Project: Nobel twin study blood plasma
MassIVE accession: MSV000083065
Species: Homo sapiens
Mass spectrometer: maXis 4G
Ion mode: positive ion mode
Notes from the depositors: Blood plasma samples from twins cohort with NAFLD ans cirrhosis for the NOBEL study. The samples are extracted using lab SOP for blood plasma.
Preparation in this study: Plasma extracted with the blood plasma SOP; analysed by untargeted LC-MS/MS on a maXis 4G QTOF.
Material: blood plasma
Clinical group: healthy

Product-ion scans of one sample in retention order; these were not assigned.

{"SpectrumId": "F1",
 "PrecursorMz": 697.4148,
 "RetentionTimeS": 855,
 "mz": [124.9998, 184.0730, 697.4147],
 "i": [10.7, 100.0, 57.8]}

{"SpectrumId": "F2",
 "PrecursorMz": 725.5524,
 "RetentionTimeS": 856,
 "mz": [81.0719, 121.1025, 124.9980, 146.9842, 184.0733, 307.3009, 337.2750, 361.2728, 362.2791, 364.2604, 392.3004, 542.4876, 543.5073, 583.5101, 666.4795, 667.4875, 686.4477, 725.5623],
 "i": [6.3, 5.2, 16.1, 6.6, 100.0, 5.8, 31.0, 24.4, 7.0, 14.6, 7.8, 21.7, 7.1, 16.8, 7.0, 5.2, 6.8, 41.7]}

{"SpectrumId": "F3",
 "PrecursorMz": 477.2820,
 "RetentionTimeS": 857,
 "mz": [97.0637, 99.0486, 101.0582, 181.0811, 184.0824, 186.1041, 207.0351, 237.1056, 251.0488, 305.1384, 321.0782, 353.1595, 363.0169, 363.1823, 404.3352, 428.1456, 475.2905, 477.2810],
 "i": [3.6, 4.1, 2.7, 2.7, 4.0, 4.1, 2.6, 3.5, 3.0, 2.9, 2.7, 2.7, 3.2, 2.7, 3.1, 2.7, 2.9, 100.0]}

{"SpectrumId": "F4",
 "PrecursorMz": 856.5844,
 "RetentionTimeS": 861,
 "mz": [86.0946, 124.9995, 131.0862, 146.9801, 184.0732, 279.1590, 309.1913, 361.2331, 525.3346, 542.4827, 619.4650, 673.5172, 674.5096, 743.4628, 797.5278, 802.5401, 852.4581, 856.5883],
 "i": [9.7, 19.4, 10.4, 70.4, 52.4, 11.0, 12.3, 11.4, 9.7, 14.4, 16.3, 32.6, 18.2, 14.2, 21.6, 17.1, 15.4, 100.0]}

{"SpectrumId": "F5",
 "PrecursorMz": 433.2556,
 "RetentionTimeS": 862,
 "mz": [99.0837, 109.1037, 124.1198, 138.0671, 159.0057, 159.0733, 165.0717, 166.0980, 184.0769, 205.0139, 239.0355, 265.0557, 267.1895, 274.1276, 390.2610, 413.3693, 431.3690, 433.2563],
 "i": [4.3, 3.7, 3.6, 3.6, 4.0, 4.2, 5.9, 4.3, 7.8, 3.6, 5.4, 4.1, 4.1, 4.1, 4.1, 3.6, 4.3, 100.0]}

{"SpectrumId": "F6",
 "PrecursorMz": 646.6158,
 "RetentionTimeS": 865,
 "mz": [147.0831, 184.0711, 226.2204, 253.2762, 262.2516, 263.2039, 263.2599, 264.2718, 265.1445, 277.2166, 280.2647, 281.2671, 560.3836, 628.6044, 629.5980, 630.6126, 643.5339, 644.6114],
 "i": [8.8, 9.5, 10.1, 9.3, 100.0, 10.6, 10.2, 75.0, 9.7, 9.0, 30.9, 16.2, 9.3, 46.9, 44.2, 10.6, 14.2, 14.5]}

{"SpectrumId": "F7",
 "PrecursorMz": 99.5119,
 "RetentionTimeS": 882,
 "mz": [78.9993, 83.9963, 88.0037, 89.0016, 97.0091, 98.0057],
 "i": [14.1, 7.6, 55.9, 16.9, 100.0, 24.1]}

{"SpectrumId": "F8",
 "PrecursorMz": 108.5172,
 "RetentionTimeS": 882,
 "mz": [78.9991, 84.9501, 88.0044, 89.0014, 89.9059, 97.0087, 98.0133, 100.0106, 103.9512, 106.0044, 106.9847, 107.0148],
 "i": [18.8, 9.5, 65.7, 11.1, 5.3, 100.0, 66.4, 10.4, 5.8, 17.4, 11.8, 7.4]}

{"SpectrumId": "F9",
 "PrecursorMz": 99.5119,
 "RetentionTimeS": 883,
 "mz": [78.9986, 83.9967, 88.0040, 89.0019, 97.0091, 98.0064],
 "i": [13.3, 4.0, 63.5, 13.0, 100.0, 24.1]}

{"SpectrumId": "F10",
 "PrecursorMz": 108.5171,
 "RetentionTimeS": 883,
 "mz": [78.9989, 83.9992, 87.0080, 88.0042, 89.0009, 93.0003, 96.0109, 96.9282, 97.0095, 98.0128, 98.9607, 105.0172, 106.0146, 107.0157],
 "i": [35.0, 11.4, 5.8, 75.9, 14.8, 4.4, 6.3, 8.6, 100.0, 32.2, 6.6, 4.7, 47.6, 29.1]}

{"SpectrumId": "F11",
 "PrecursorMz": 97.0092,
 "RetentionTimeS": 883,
 "mz": [77.0014, 78.9975, 83.9979, 87.0092, 88.0049, 89.0006, 93.0069, 97.0095],
 "i": [7.3, 7.9, 16.6, 8.1, 60.6, 6.5, 6.7, 100.0]}

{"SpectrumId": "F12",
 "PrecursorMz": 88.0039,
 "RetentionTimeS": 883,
 "mz": [76.9329, 78.9975, 88.0036],
 "i": [6.4, 15.6, 100.0]}

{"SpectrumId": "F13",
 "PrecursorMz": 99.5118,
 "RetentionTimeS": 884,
 "mz": [78.9987, 79.9967, 88.0038, 89.0019, 97.0091, 98.0064],
 "i": [20.3, 4.1, 71.5, 12.8, 100.0, 28.4]}

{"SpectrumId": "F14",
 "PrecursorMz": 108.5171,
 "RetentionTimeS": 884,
 "mz": [78.9945, 83.9965, 87.0038, 88.0040, 88.0218, 88.9707, 89.0455, 91.9030, 93.9979, 96.0099, 97.0095, 97.9439, 98.0134, 100.0120, 104.8645, 106.0144, 106.0633, 107.0164],
 "i": [11.4, 10.1, 69.6, 49.4, 9.7, 7.9, 9.9, 8.1, 9.1, 26.2, 97.9, 8.1, 100.0, 11.6, 8.1, 82.0, 7.8, 22.3]}

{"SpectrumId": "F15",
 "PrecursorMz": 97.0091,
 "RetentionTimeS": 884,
 "mz": [77.9370, 78.9967, 79.9961, 83.9971, 88.0026, 93.0021, 97.0097],
 "i": [8.7, 15.0, 8.7, 32.3, 38.6, 12.2, 100.0]}

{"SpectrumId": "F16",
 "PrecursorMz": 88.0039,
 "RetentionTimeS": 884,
 "mz": [78.0010, 78.9998, 79.9970, 84.0027, 84.0488, 88.0037],
 "i": [20.0, 6.7, 7.3, 18.6, 6.7, 100.0]}

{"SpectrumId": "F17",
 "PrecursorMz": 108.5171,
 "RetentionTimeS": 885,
 "mz": [74.9971, 77.9974, 78.9986, 80.9380, 82.9970, 87.0049, 88.0040, 89.0040, 95.0080, 96.0115, 97.0081, 98.0126, 99.0146, 100.0288, 105.0125, 105.0393, 106.0126, 107.0155],
 "i": [17.0, 20.4, 18.3, 7.0, 8.9, 82.2, 43.1, 12.7, 6.6, 27.2, 25.5, 100.0, 11.3, 7.2, 7.2, 8.3, 22.3, 16.6]}

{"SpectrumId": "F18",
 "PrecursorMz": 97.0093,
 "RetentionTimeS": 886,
 "mz": [79.0176, 85.9320, 86.0041, 86.0382, 87.0041, 88.0040, 88.0220, 94.0083, 97.0099],
 "i": [5.3, 4.7, 8.9, 5.1, 100.0, 30.5, 4.7, 5.4, 6.7]}

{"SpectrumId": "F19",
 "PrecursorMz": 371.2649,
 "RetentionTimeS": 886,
 "mz": [86.0955, 136.9306, 162.9480, 198.9660, 213.0437, 237.8795, 257.1366, 258.0388, 258.0618, 266.1443, 296.0111, 323.9283, 343.3755, 345.8846, 362.2455, 362.7552, 363.2702, 371.2648],
 "i": [10.6, 12.3, 28.0, 11.7, 8.0, 8.0, 8.2, 9.6, 9.8, 8.0, 9.6, 8.8, 8.2, 12.9, 12.7, 24.7, 7.8, 100.0]}

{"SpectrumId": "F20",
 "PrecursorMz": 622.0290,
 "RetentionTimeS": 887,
 "mz": [125.9926, 212.9158, 228.9070, 229.9263, 243.9409, 270.0024, 274.9345, 287.9508, 289.9424, 290.9209, 351.9569, 393.9715, 413.9709, 475.9927, 536.7186, 540.0009, 558.0161, 622.0302],
 "i": [2.6, 5.4, 2.7, 3.0, 3.6, 2.6, 3.4, 3.3, 3.2, 5.4, 5.5, 3.3, 3.1, 2.7, 3.4, 13.0, 2.9, 100.0]}

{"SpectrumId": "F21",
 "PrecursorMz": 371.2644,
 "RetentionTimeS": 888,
 "mz": [86.0990, 136.9290, 162.9450, 180.9547, 184.1348, 197.0746, 202.1014, 205.1315, 210.0160, 216.9764, 247.1659, 253.1356, 264.2713, 270.9701, 277.8662, 342.3443, 362.7591, 371.2642],
 "i": [22.3, 26.6, 15.2, 16.6, 10.3, 13.0, 10.9, 11.1, 10.9, 14.4, 15.2, 20.4, 12.5, 12.5, 11.1, 11.7, 10.3, 100.0]}

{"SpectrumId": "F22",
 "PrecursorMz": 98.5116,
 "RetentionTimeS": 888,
 "mz": [77.9991, 78.9985, 83.9973, 87.0039, 88.0036, 96.0091, 97.0088],
 "i": [20.9, 5.9, 4.6, 100.0, 22.9, 91.2, 17.2]}

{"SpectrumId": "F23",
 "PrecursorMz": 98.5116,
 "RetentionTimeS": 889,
 "mz": [77.9984, 87.0034, 88.0043, 96.0090, 97.0092],
 "i": [22.6, 100.0, 6.4, 74.4, 12.7]}

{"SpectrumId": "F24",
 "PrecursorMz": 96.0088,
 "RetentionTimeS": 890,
 "mz": [86.0055, 87.0038, 96.0107],
 "i": [100.0, 33.4, 34.7]}

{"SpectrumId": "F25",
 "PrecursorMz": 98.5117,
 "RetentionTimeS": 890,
 "mz": [77.9987, 82.9960, 87.0037, 96.0089, 97.0084],
 "i": [18.9, 6.6, 100.0, 70.2, 8.7]}

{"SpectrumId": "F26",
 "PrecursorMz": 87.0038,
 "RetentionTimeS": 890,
 "mz": [76.9995, 77.9985, 87.0038],
 "i": [8.5, 24.9, 100.0]}

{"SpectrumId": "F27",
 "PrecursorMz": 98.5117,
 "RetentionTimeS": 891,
 "mz": [77.9981, 82.9963, 87.0037, 88.0045, 90.9477, 96.0091],
 "i": [16.5, 5.3, 100.0, 5.6, 4.5, 65.9]}

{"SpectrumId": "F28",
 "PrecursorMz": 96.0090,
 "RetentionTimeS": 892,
 "mz": [77.0008, 77.9997, 81.9373, 85.0056, 86.0058, 87.0031, 88.0233, 88.9690, 90.9445, 96.0104],
 "i": [12.6, 12.6, 11.2, 14.3, 100.0, 49.7, 12.9, 18.0, 4.8, 75.1]}

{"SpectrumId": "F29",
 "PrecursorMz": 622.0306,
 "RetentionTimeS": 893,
 "mz": [125.9904, 206.9713, 209.9359, 227.9233, 245.9372, 248.9170, 264.8747, 289.9390, 329.9798, 331.9565, 351.9590, 391.9744, 393.9691, 477.9863, 531.0247, 540.0028, 558.0161, 622.0303],
 "i": [2.3, 4.6, 2.5, 3.5, 4.3, 3.4, 3.0, 3.5, 2.4, 2.7, 3.4, 2.4, 2.3, 5.2, 2.7, 12.7, 3.7, 100.0]}

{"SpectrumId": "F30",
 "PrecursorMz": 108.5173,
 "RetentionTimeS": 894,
 "mz": [77.9983, 82.9962, 86.0062, 87.0034, 96.0090, 105.0149],
 "i": [27.1, 5.7, 9.3, 100.0, 65.6, 6.0]}
